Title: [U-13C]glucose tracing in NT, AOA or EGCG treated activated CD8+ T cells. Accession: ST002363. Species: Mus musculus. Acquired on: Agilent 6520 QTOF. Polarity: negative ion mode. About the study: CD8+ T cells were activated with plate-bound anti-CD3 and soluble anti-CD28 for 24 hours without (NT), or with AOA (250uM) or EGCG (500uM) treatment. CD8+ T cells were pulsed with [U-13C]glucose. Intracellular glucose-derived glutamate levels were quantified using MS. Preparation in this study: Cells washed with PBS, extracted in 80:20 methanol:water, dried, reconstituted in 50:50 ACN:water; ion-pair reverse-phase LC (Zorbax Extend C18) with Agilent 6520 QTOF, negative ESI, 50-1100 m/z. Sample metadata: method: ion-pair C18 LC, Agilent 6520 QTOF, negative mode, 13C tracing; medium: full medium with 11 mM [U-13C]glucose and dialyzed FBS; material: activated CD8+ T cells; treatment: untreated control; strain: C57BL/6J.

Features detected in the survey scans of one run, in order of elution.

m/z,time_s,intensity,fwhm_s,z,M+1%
513.018,101,1.6e3,7,-,-
285.117,101,1.6e3,1,-,-
549.014,101,1.6e3,6,-,-
507.011,101,1.6e3,12,-,-
511.013,101,1.5e3,10,-,-
523.008,101,1.5e3,10,-,-
547.018,101,1.5e3,14,-,-
529.015,101,1.5e3,6,-,-
603.015,101,1.4e3,2,-,-
555.011,101,1.4e3,13,-,-
171.065,101,1.4e3,1,-,-
579.017,101,1.3e3,3,-,-
563.016,101,1.3e3,14,-,-
601.011,101,1.3e3,2,-,-
184.996,101,1.3e3,3,-,-
305.010,101,4.0e3,12,-,-
319.002,101,3.5e3,7,-,-
188.992,101,2.8e3,1,-,-
115.920,101,2.6e3,4,-,-
151.025,101,2.6e3,1,-,-
255.011,101,2.5e3,2,-,-
103.022,101,2.1e3,1,-,-
365.008,101,2.0e3,4,-,-
431.005,101,1.9e3,5,-,-
463.016,101,1.8e3,5,-,-
154.997,101,1.3e3,6,-,-
293.004,102,2.6e3,1,-,-
87.008,102,1.5e3,4,-,-
133.006,102,3.5e3,1,-,-
270.036,102,3.1e3,2,-,-
274.016,102,2.9e3,4,-,-
157.049,102,3.4e3,3,-,-
142.992,102,3.0e3,3,-,-
219.977,102,2.6e3,3,-,-
191.010,102,2.5e3,7,-,-
214.990,103,3.8e3,3,-,-
174.995,103,1.5e3,1,-,-
353.010,103,1.5e3,2,-,-
339.008,103,1.7e3,3,-,-
203.015,103,1.6e3,4,-,-
